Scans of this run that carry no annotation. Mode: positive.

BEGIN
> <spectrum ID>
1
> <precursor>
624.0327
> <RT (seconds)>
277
Product m/z  rel. int.
624.0309  3
622.0292  100
558.0143  4
540.0055  15
477.9874  5
475.9944  3
455.9869  3
393.9699  2
END

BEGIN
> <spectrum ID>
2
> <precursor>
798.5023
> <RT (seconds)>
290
Product m/z  rel. int.
798.5079  65
785.1646  16
486.1560  15
468.2782  26
356.1969  19
355.1984  100
335.1205  20
331.2332  24
285.1608  31
284.1594  38
256.1673  19
242.1818  17
211.1373  17
129.1030  23
END

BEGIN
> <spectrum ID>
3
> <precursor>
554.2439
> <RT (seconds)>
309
Product m/z  rel. int.
554.2444  100
545.2358  15
538.2267  16
537.2429  16
536.2341  36
518.2090  15
455.1799  15
440.7220  19
424.2459  14
341.1572  21
260.0229  14
245.0833  19
159.0901  16
121.0728  14
END

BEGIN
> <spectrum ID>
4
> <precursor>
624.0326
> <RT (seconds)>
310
Product m/z  rel. int.
622.0287  100
558.0151  5
540.0052  12
477.9892  6
475.9913  4
413.9763  3
393.9686  3
373.1747  4
END

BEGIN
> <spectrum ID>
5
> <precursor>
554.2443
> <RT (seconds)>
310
Product m/z  rel. int.
554.2419  100
537.2309  14
536.2260  33
519.2209  12
518.2109  14
513.3322  12
501.2101  16
459.3511  14
436.2254  12
282.0431  12
270.2336  12
233.1575  12
184.0684  13
151.0463  12
END

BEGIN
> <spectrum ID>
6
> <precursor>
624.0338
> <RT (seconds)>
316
Product m/z  rel. int.
624.0324  2
622.0291  100
558.0169  5
540.0052  10
477.9884  5
475.9910  3
455.9849  4
393.9687  3
373.1710  2
END

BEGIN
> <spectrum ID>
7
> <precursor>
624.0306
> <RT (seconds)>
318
Product m/z  rel. int.
624.0330  3
622.0283  100
558.0159  5
540.0054  14
477.9865  5
475.9937  3
455.9860  3
415.9718  2
393.9698  3
END

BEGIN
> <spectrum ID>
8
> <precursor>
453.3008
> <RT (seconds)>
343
Product m/z  rel. int.
453.3024  100
437.3071  33
406.3036  52
223.1528  44
203.1412  43
187.1450  32
187.1161  39
159.1165  39
156.0780  55
147.1202  40
145.0976  37
143.0861  43
133.1020  34
110.0711  72
END

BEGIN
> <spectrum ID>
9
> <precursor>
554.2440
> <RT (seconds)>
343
Product m/z  rel. int.
554.2437  100
552.4174  11
552.4100  12
551.4084  20
551.2968  7
537.2175  8
536.2396  12
518.2485  11
516.3932  7
512.2964  10
511.3028  14
454.2776  8
448.3472  9
437.3652  9
END

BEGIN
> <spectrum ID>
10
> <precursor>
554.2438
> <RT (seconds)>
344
Product m/z  rel. int.
554.2432  100
552.4030  21
551.4053  18
537.2302  12
534.3929  9
516.3243  12
516.2803  10
515.3767  9
511.3015  22
463.1399  9
405.4063  8
327.1675  15
256.0936  9
227.1091  10
END

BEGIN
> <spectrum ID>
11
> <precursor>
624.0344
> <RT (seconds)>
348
Product m/z  rel. int.
624.0282  4
622.0288  100
558.0134  4
541.0052  2
540.0049  14
477.9875  6
475.9943  3
455.9860  3
415.9744  3
393.9674  3
END

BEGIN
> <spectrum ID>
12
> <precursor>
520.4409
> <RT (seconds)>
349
Product m/z  rel. int.
520.4421  100
503.4214  28
501.4044  22
483.4073  14
448.3426  17
437.3019  15
419.3020  15
414.3356  20
396.3251  17
185.1300  26
173.1318  14
163.1452  16
163.1087  14
159.1190  17
END

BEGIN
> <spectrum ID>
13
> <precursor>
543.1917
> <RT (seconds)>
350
Product m/z  rel. int.
543.1886  64
541.3176  86
525.3220  49
499.3464  58
446.2230  67
445.2258  60
427.2195  100
409.1822  72
400.1700  43
365.2890  55
297.1618  45
244.1215  42
135.1117  61
128.0737  41
END

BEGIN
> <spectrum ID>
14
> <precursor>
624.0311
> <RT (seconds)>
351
Product m/z  rel. int.
624.0334  3
622.0286  100
558.0157  5
540.0057  14
477.9881  4
475.9911  3
455.9885  3
415.9730  2
393.9685  3
END

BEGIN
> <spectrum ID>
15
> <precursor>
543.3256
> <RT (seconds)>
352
Product m/z  rel. int.
543.3262  100
541.3359  10
541.2951  16
525.1698  8
468.2510  7
451.1195  6
428.2101  9
427.2165  12
372.9363  7
331.1504  8
297.2295  9
233.1922  7
227.0664  9
184.0730  8
END

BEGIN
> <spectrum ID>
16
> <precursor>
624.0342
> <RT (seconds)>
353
Product m/z  rel. int.
624.0326  4
622.0291  100
558.0164  6
540.0053  13
477.9865  7
475.9932  4
455.9847  3
393.9713  3
331.9550  2
END

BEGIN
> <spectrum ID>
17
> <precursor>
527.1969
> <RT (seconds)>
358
Product m/z  rel. int.
527.1899  62
509.1875  29
447.2433  55
431.2400  23
429.2299  71
412.2232  30
411.2178  100
394.2089  21
393.2108  57
355.2611  62
332.0805  31
331.0760  64
316.0624  22
315.0450  25
END

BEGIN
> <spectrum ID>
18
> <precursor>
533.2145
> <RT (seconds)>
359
Product m/z  rel. int.
533.2177  20
531.3460  30
530.3500  22
530.3397  24
435.2458  30
418.2297  20
417.2389  66
415.3249  19
414.2719  20
413.2654  45
293.2080  18
185.1317  27
144.9372  21
142.9387  100
END

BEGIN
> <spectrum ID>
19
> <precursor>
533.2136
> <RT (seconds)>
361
Product m/z  rel. int.
533.2153  19
531.3500  49
530.3754  17
530.3423  27
483.3401  17
478.1212  11
435.2471  22
418.2405  16
417.2335  36
411.2117  11
268.0329  13
142.9358  100
133.0996  13
109.1026  15
END

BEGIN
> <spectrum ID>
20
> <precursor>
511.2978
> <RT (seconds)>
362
Product m/z  rel. int.
511.2983  15
509.3411  3
434.7260  4
431.2731  9
424.2581  3
414.2674  34
413.2638  100
411.2542  3
397.3078  3
395.2525  4
295.1418  4
179.0436  3
171.1149  3
147.1120  4
END

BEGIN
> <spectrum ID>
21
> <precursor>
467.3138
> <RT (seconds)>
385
Product m/z  rel. int.
465.2517  15
448.2426  30
447.2404  100
446.2752  22
437.7723  8
437.2690  14
430.2368  20
429.2293  69
428.2689  15
411.2197  19
355.2607  27
195.1365  10
161.1331  10
159.1176  10
END

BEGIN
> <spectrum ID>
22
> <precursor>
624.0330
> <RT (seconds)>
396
Product m/z  rel. int.
624.0308  3
622.0281  100
558.0149  4
541.0090  2
540.0046  12
477.9885  6
475.9917  4
455.9854  2
415.9708  2
413.9740  2
393.9660  3
END

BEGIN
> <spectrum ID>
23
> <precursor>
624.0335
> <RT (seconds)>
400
Product m/z  rel. int.
624.0276  4
622.0291  100
558.0119  5
540.0046  14
477.9900  6
475.9911  5
455.9877  3
413.9771  2
393.9697  3
END

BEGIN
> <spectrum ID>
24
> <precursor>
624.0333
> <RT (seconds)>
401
Product m/z  rel. int.
624.0308  3
622.0287  100
558.0159  4
540.0062  13
477.9879  5
475.9950  3
455.9873  3
393.9692  3
END

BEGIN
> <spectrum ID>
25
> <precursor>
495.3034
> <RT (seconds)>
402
Product m/z  rel. int.
495.3044  100
484.3846  12
447.8797  12
447.3671  14
447.2367  14
438.8545  13
394.3177  20
237.1568  12
233.1926  14
228.1805  12
170.0986  13
159.1163  15
147.1172  13
131.0846  12
END

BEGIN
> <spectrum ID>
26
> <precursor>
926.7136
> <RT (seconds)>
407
Product m/z  rel. int.
926.7148  100
924.7754  7
924.6950  9
923.6960  7
770.9918  7
666.3635  6
542.7664  6
514.0565  6
490.1635  6
469.3023  6
355.2604  14
301.1330  7
175.1506  8
129.1012  6
END

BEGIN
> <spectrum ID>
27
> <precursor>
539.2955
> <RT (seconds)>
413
Product m/z  rel. int.
539.2954  100
521.2739  11
498.3207  10
496.3046  8
495.3072  11
483.2537  8
465.2562  9
439.3100  9
300.1980  8
258.1022  11
225.1659  6
162.1132  11
147.1154  11
104.1061  9
END

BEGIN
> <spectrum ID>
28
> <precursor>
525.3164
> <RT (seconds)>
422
Product m/z  rel. int.
525.3142  100
518.2634  12
507.3220  16
506.2680  19
495.2486  13
467.3276  14
467.2610  14
449.7087  12
375.1919  13
343.1139  12
294.1255  12
229.1886  12
203.1534  13
121.0991  12
END

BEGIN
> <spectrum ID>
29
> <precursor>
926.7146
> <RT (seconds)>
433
Product m/z  rel. int.
926.7131  100
924.7037  28
808.3431  7
789.9963  7
670.3893  8
642.2263  7
580.1242  7
488.3238  7
479.2363  7
433.3372  7
337.2643  11
300.1394  7
171.0786  6
159.0927  6
END

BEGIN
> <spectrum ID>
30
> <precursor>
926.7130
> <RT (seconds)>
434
Product m/z  rel. int.
926.7165  100
924.7070  8
923.0125  5
908.7036  4
891.6993  3
879.4517  3
790.2538  3
707.8599  4
550.3273  4
415.3283  3
299.1782  3
233.1102  3
188.1280  3
129.1017  5
END

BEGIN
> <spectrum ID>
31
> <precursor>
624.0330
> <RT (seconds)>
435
Product m/z  rel. int.
624.0322  3
622.0287  100
558.0137  5
540.0062  13
477.9888  5
475.9928  3
455.9869  3
415.9724  2
413.9782  2
393.9699  3
END

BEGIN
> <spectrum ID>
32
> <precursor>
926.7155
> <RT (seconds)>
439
Product m/z  rel. int.
926.7159  100
924.6987  3
909.7034  4
773.6642  3
610.4810  3
577.2711  3
513.7593  3
499.2341  3
451.1761  3
430.3266  4
382.1243  3
343.1657  3
337.2654  3
284.1697  3
END

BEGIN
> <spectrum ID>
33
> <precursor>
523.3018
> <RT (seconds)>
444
Product m/z  rel. int.
523.3000  100
505.2905  16
484.3442  16
483.3422  28
439.8678  9
439.3563  16
435.2328  14
335.0318  10
257.1269  9
161.1282  10
142.0249  11
133.0990  10
132.0990  10
95.0872  12
END

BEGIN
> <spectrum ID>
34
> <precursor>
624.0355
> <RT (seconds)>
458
Product m/z  rel. int.
624.0322  3
622.0283  100
558.0163  5
540.0045  12
477.9891  5
475.9951  3
455.9861  3
413.9763  3
393.9680  3
351.9613  2
END

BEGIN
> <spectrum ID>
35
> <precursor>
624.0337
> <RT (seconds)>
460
Product m/z  rel. int.
624.0326  3
622.0290  100
558.0154  4
540.0040  11
477.9897  5
475.9953  2
393.9693  3
END

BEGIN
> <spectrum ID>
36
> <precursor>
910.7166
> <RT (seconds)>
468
Product m/z  rel. int.
910.7271  61
908.7097  10
828.4413  6
758.6311  6
749.2919  5
748.7581  5
499.3336  8
438.1963  27
437.1909  100
434.2329  6
352.0899  5
283.0183  6
129.1025  7
101.0731  5
END

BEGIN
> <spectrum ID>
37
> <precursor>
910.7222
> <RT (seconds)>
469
Product m/z  rel. int.
910.7184  100
908.7253  8
908.6793  10
875.1721  7
865.5195  6
724.4143  6
718.4264  6
499.3209  6
450.2585  7
438.1987  15
437.2600  7
437.1945  76
413.2526  6
147.1242  6
END

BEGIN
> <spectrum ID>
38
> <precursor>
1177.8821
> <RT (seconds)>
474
Product m/z  rel. int.
786.5943  6
785.5914  11
376.2931  4
375.2894  16
359.2852  3
358.2820  23
357.2798  100
339.2676  5
END

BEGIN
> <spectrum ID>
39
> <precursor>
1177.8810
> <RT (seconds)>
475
Product m/z  rel. int.
786.5927  6
785.5903  10
376.2924  3
375.2887  13
359.2840  3
358.2821  22
357.2795  100
339.2680  5
END

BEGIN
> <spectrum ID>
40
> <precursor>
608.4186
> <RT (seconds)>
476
Product m/z  rel. int.
467.2666  12
450.2591  8
449.2562  35
447.2411  6
432.2485  14
431.2449  44
413.2351  12
359.2842  6
358.2801  30
357.2775  100
339.2661  6
275.1964  6
261.1851  5
195.1364  5
END

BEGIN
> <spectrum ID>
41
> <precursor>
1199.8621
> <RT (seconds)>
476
Product m/z  rel. int.
809.5740  2
808.5762  7
807.5728  15
434.2927  2
433.2917  9
417.2876  3
416.2849  25
415.2822  100
413.2653  2
END

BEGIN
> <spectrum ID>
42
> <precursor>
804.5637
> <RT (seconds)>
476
Product m/z  rel. int.
609.4221  2
608.9235  6
608.4191  8
449.2564  3
434.2948  2
433.2918  9
431.2439  2
416.2838  13
415.2815  100
414.2691  5
413.2650  16
412.2722  2
358.2812  7
357.2782  24
END

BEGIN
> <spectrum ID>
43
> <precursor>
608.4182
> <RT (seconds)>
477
Product m/z  rel. int.
467.2666  11
450.2622  12
449.2557  40
447.2354  8
432.2485  16
431.2461  51
413.2352  14
358.2813  35
357.2773  100
339.2639  11
275.1974  6
261.1816  6
215.1793  6
161.1327  6
END

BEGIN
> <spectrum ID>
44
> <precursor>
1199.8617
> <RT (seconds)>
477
Product m/z  rel. int.
809.5742  2
808.5731  8
807.5712  16
434.2946  2
433.2910  8
417.2883  4
416.2839  25
415.2815  100
413.2646  2
END

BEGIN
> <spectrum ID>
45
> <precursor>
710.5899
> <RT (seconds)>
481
Product m/z  rel. int.
320.3063  3
319.3022  21
318.2993  100
301.2885  3
300.2888  16
282.2789  9
END

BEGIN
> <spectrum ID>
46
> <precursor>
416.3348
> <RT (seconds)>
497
Product m/z  rel. int.
416.3337  100
372.2920  16
357.2749  30
339.2457  24
293.2488  11
277.0483  11
237.2193  16
213.1585  13
191.1894  10
151.0770  11
145.0497  19
144.1039  14
134.0681  14
119.0829  18
END

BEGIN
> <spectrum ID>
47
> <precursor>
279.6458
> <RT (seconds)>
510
Product m/z  rel. int.
242.0614  18
210.9665  19
198.9628  17
192.9563  41
184.0719  50
180.9596  30
166.0649  23
162.9473  24
154.9414  47
136.9313  100
124.9998  27
118.9212  41
112.9911  26
104.1056  37
END

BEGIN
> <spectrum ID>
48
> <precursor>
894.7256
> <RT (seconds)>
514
Product m/z  rel. int.
894.7275  100
892.7120  9
876.6995  3
563.5955  3
519.3343  3
503.2931  3
502.2842  5
489.7657  3
459.2569  3
453.2968  8
361.2722  6
203.1773  4
184.0714  7
129.0996  4
END

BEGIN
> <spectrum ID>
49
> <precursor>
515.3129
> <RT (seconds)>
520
Product m/z  rel. int.
515.3109  5
485.7745  4
479.3304  4
478.3260  11
460.2505  8
459.2476  100
449.1963  3
415.2170  3
313.2726  22
240.0973  3
184.0730  5
162.9466  4
146.9815  16
104.1073  40
END

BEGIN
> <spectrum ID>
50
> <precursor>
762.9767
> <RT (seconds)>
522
Product m/z  rel. int.
762.9728  21
519.3221  11
518.3181  34
515.8134  23
515.3090  40
497.3440  10
496.3342  26
485.7757  10
478.3266  26
460.2509  9
459.2479  41
313.2718  10
184.0723  68
104.1071  100
END

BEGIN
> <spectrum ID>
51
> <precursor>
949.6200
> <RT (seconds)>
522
Product m/z  rel. int.
519.3278  3
518.3188  10
498.3493  4
497.3405  31
496.3372  100
479.3286  3
478.3243  5
459.2424  4
313.2713  2
185.0764  3
184.0727  20
104.1062  21
END

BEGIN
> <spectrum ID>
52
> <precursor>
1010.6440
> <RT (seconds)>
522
Product m/z  rel. int.
1010.6426  3
763.4839  5
762.9820  3
520.3228  3
519.3243  24
518.3199  100
515.8138  4
515.3092  4
497.3383  4
496.3405  10
460.2484  7
459.2467  38
184.0724  5
104.1067  30
END

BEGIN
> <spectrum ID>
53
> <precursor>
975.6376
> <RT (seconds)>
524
Product m/z  rel. int.
520.3282  4
519.3225  24
518.3197  66
498.3427  4
497.3401  33
496.3390  100
478.3260  7
460.2483  5
459.2472  19
339.2865  4
184.0733  28
104.1065  21
END

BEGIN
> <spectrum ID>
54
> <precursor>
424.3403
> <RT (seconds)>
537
Product m/z  rel. int.
424.3388  100
422.3245  8
337.2038  10
201.1648  7
187.1469  8
161.1324  12
151.1465  8
147.1178  8
144.1009  12
133.1004  9
131.0837  11
121.1017  7
119.0864  8
109.1024  13
END

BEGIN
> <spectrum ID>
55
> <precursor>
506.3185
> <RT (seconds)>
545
Product m/z  rel. int.
504.3568  4
503.3541  7
492.3415  4
466.3421  4
459.2093  4
366.3076  11
365.3034  39
334.3061  9
184.0730  100
181.0267  4
166.0617  7
136.9361  5
124.9982  13
104.1066  63
END

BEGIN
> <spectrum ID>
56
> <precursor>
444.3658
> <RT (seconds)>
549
Product m/z  rel. int.
444.3644  100
425.3218  12
367.2872  11
313.2055  20
265.2448  10
204.1203  12
201.1690  10
173.1304  13
162.1128  10
145.0511  24
144.1015  18
136.9276  11
133.0982  15
109.1000  15
END

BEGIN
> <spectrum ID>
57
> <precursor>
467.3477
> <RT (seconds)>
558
Product m/z  rel. int.
467.3485  100
459.2122  15
410.3453  16
293.3028  13
292.2985  15
233.1907  15
215.1795  13
204.1798  17
178.1676  13
177.1619  21
149.1303  22
149.0961  19
123.1175  18
98.9872  13
END

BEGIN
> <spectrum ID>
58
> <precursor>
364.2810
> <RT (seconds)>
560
Product m/z  rel. int.
364.2809  100
347.2964  12
345.2854  12
344.2322  12
336.2113  14
308.2672  13
307.2576  18
257.1400  17
185.0967  12
180.1160  13
173.9883  11
152.0631  13
147.1122  14
123.0460  12
END

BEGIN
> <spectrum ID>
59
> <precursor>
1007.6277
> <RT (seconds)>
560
Product m/z  rel. int.
546.3517  6
526.3067  9
524.3672  15
483.3271  28
482.3232  100
465.3178  7
464.3091  25
421.2702  10
343.3136  4
342.3070  23
341.3036  98
216.0605  6
184.0728  18
155.0070  4
END

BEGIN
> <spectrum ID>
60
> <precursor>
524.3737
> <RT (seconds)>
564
Product m/z  rel. int.
524.3723  26
506.3600  6
341.3045  8
258.1098  4
185.0764  9
184.0747  100
166.0624  3
125.0000  9
104.1078  25
END

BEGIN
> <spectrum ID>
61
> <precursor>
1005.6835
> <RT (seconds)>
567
Product m/z  rel. int.
548.3539  3
547.3555  12
546.3504  30
526.3738  7
525.3734  34
524.3702  100
506.3531  6
488.2804  4
487.2772  9
482.3224  7
342.3061  2
341.3006  6
184.0729  15
104.1064  13
END

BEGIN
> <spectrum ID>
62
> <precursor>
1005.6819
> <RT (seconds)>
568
Product m/z  rel. int.
548.3530  4
547.3538  17
546.3511  47
526.3678  5
525.3727  31
524.3688  100
506.3619  8
488.2832  6
487.2807  13
482.3236  9
341.3011  9
258.1059  3
184.0727  29
104.1070  14
END

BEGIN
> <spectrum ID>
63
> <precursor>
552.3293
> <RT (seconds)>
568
Product m/z  rel. int.
506.3667  7
411.3634  14
380.3112  8
368.3192  19
367.3193  38
293.2830  9
185.0758  7
184.0733  100
173.0178  10
163.0184  6
155.0096  10
124.9989  10
104.1093  8
98.9818  6
END

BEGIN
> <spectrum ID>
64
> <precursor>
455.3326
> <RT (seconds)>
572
Product m/z  rel. int.
455.3307  100
217.1619  13
203.1385  13
189.1601  22
184.0688  12
177.1620  29
175.1483  14
173.1314  12
159.1148  18
149.1321  12
143.0823  12
135.1149  19
133.1076  13
104.1074  14
END

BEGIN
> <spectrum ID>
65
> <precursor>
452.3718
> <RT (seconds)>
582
Product m/z  rel. int.
452.3720  100
435.3200  11
335.1890  14
323.2217  10
317.1730  9
280.3032  9
228.9779  9
189.1640  9
184.0760  12
163.0744  9
158.0927  8
156.0772  9
144.1000  11
111.1207  9
END

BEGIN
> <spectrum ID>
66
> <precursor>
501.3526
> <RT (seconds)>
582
Product m/z  rel. int.
501.3529  100
499.3755  5
499.3282  9
477.2237  5
462.2644  5
461.2663  14
446.1581  4
421.2082  4
361.2747  8
304.1837  5
298.9805  6
205.0598  5
184.0684  8
131.0811  6
END

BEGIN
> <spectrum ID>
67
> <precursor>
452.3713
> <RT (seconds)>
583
Product m/z  rel. int.
452.3703  100
341.1723  13
323.2235  13
317.1761  13
313.2744  22
241.1402  11
223.9613  17
189.1595  15
184.0696  19
176.9806  9
139.1084  15
133.1032  15
112.1237  12
95.0840  12
END

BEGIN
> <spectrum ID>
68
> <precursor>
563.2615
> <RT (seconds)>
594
Product m/z  rel. int.
563.2625  100
561.3287  4
561.1743  4
505.2452  6
490.2344  4
489.2389  5
481.3036  4
478.3300  4
477.2258  4
420.3565  4
355.2090  5
337.2029  4
311.1092  3
184.0734  20
END

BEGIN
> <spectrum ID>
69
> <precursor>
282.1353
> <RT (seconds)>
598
Product m/z  rel. int.
252.1251  70
243.1219  24
231.1174  50
229.1217  40
223.1190  22
222.1118  100
221.1026  27
215.1063  80
214.0974  58
208.0946  31
207.0895  30
200.0877  20
184.0712  23
136.9303  56
END

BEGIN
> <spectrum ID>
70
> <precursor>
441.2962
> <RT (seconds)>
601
Product m/z  rel. int.
441.2970  100
341.2971  8
247.2014  7
203.1793  7
189.1626  15
177.1619  9
175.1455  16
163.0785  9
161.1278  7
149.1326  10
147.1150  9
133.1001  9
123.0426  10
109.1006  8
END

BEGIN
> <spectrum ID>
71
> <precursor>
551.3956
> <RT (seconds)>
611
Product m/z  rel. int.
534.3906  5
374.7566  14
374.2574  29
369.3343  7
337.2035  20
319.1940  17
258.1101  5
243.1418  7
197.1182  17
185.0769  5
184.0731  100
131.0005  8
124.9999  6
104.1070  14
END

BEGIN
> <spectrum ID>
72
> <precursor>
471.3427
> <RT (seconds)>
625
Product m/z  rel. int.
471.3438  100
469.3318  15
446.2128  8
331.2085  12
321.2746  25
317.1913  11
295.6842  9
295.1948  8
193.1318  9
184.0673  10
156.0723  9
154.9391  12
140.9855  8
137.0599  9
END

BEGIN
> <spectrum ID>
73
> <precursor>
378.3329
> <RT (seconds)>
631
Product m/z  rel. int.
378.3327  100
335.1848  19
264.2679  34
187.1450  17
184.0752  35
181.0280  17
177.1620  19
163.1485  19
149.1297  31
145.1012  16
133.1045  19
131.0817  16
107.0831  20
105.0683  19
END

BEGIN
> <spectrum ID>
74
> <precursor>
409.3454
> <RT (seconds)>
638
Product m/z  rel. int.
409.3455  65
219.1722  60
205.1571  61
201.1637  65
199.1477  89
189.1627  58
177.1623  62
161.1315  100
159.1168  79
139.1125  58
135.1178  88
133.1013  74
121.1008  65
107.0846  58
END

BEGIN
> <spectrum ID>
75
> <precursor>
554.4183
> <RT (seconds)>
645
Product m/z  rel. int.
377.2763  18
376.7737  41
376.2718  100
357.2273  11
340.2249  16
339.2185  49
321.2097  40
265.2524  17
244.1501  35
223.0454  14
207.1299  14
184.0714  15
131.0028  22
112.0282  12
END

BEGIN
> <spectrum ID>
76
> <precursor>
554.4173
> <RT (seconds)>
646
Product m/z  rel. int.
535.2812  14
377.2720  38
376.7706  67
376.2718  100
357.2339  14
340.2213  17
339.2181  59
321.2079  72
244.1497  34
223.0459  19
207.1308  16
184.0729  29
135.1192  21
107.0838  20
END

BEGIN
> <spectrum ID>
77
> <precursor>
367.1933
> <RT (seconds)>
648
Product m/z  rel. int.
367.1938  100
324.2461  9
249.0758  11
237.0778  12
219.0678  12
209.0479  11
201.1587  8
175.1478  12
169.0981  8
157.0982  8
152.0131  8
147.1123  6
133.0974  7
104.9995  9
END

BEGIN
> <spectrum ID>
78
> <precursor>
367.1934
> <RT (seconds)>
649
Product m/z  rel. int.
367.1935  100
329.2449  9
220.0822  12
209.0842  11
197.0475  9
193.0529  10
191.0370  13
179.0363  10
133.0990  9
121.1012  9
119.0224  8
105.0016  13
97.9692  14
93.0669  9
END

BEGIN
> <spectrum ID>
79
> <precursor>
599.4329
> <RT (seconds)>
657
Product m/z  rel. int.
597.4148  7
544.3395  12
543.3406  100
499.3129  4
397.3657  14
355.2179  7
341.3016  4
338.2059  19
337.2037  68
320.1957  13
319.1944  57
309.7016  4
146.9805  14
104.1074  15
END

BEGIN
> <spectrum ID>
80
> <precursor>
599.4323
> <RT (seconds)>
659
Product m/z  rel. int.
597.4178  9
544.3484  18
543.3421  92
397.3640  18
356.2181  7
355.2124  17
341.3057  6
338.2075  32
337.2026  100
320.1958  23
319.1935  94
200.1615  11
146.9812  20
104.1072  18
END

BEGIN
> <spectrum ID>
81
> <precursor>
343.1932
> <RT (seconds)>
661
Product m/z  rel. int.
343.1958  18
338.2032  14
337.2044  100
320.1962  21
319.1922  67
305.1786  18
303.2091  18
241.1100  19
223.0626  14
213.0829  22
209.0810  18
154.9678  13
111.1144  20
107.0848  19
END

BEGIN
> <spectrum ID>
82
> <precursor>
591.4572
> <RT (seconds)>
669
Product m/z  rel. int.
591.4584  100
589.4334  7
588.4297  6
575.3456  5
533.2464  12
531.3673  9
530.3569  11
529.3525  15
399.2829  5
322.2465  7
321.2389  34
293.2081  12
184.0724  14
165.0901  8
END

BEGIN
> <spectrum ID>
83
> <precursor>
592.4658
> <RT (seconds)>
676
Product m/z  rel. int.
592.4653  66
533.2512  8
332.2209  19
331.2137  33
315.2304  11
313.2040  54
296.1973  12
295.1938  56
184.0737  100
175.1162  7
166.0633  9
137.0597  16
125.0001  11
104.1076  59
END

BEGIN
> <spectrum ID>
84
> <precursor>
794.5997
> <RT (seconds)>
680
Product m/z  rel. int.
794.6040  13
737.5225  7
736.5328  10
735.5278  14
655.5635  6
607.5543  8
606.5518  16
605.5470  7
589.5524  6
435.3244  5
186.0771  7
185.0766  16
184.0729  100
146.9819  17
END

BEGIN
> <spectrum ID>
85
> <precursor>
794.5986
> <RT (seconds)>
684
Product m/z  rel. int.
794.5975  17
791.6188  7
736.5230  11
735.5295  15
655.5580  6
607.5637  7
606.5518  15
605.5435  10
589.5493  14
186.0766  10
185.0758  14
184.0728  100
146.9807  11
124.9985  8
END

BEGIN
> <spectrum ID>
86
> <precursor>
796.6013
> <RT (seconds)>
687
Product m/z  rel. int.
796.5994  13
794.5952  10
794.5267  4
737.5254  6
736.5341  6
735.5283  14
657.5760  4
655.5570  4
612.4548  4
611.5401  4
589.5564  4
185.0753  6
184.0729  100
146.9821  11
END

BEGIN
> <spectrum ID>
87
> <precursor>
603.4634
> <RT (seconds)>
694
Product m/z  rel. int.
544.3392  7
543.3702  12
357.2345  30
341.2974  6
341.2330  8
340.2206  18
339.2646  6
339.2202  100
322.2141  31
321.2086  68
319.1911  9
184.0725  14
136.9266  6
104.1068  9
END

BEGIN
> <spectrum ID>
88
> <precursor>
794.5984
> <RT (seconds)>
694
Product m/z  rel. int.
794.5996  18
792.5849  8
737.5194  8
736.5328  13
735.5247  22
611.4921  9
607.5538  6
606.5508  15
605.5505  7
589.5540  8
186.0767  7
185.0756  14
184.0724  100
146.9820  12
END

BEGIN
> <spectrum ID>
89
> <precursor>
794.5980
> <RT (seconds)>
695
Product m/z  rel. int.
794.5992  18
737.5176  6
736.5269  6
735.5251  15
613.5196  5
611.5231  5
609.4382  5
606.5488  7
605.5499  6
589.5464  8
186.0754  12
185.0765  19
184.0724  100
146.9821  16
END

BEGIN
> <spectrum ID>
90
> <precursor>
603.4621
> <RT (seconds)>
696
Product m/z  rel. int.
543.3856  17
506.3683  10
375.1687  10
357.2351  29
341.2962  13
341.2225  10
340.2256  32
339.2184  100
337.2031  12
322.2097  24
321.2077  93
184.0710  43
180.9582  10
123.0451  13
END

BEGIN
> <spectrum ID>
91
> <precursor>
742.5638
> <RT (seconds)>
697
Product m/z  rel. int.
742.5658  9
740.5468  3
684.4971  5
683.4966  5
605.5443  11
603.5330  15
537.5223  3
339.2875  3
265.2537  3
185.0721  4
184.0729  100
146.9830  8
125.0018  3
109.0992  3
END

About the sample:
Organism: Mus musculus
Instrument: maXis
Preparation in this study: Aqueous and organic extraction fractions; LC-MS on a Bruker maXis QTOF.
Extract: aqueous
Title: Mouse dataset
Accession: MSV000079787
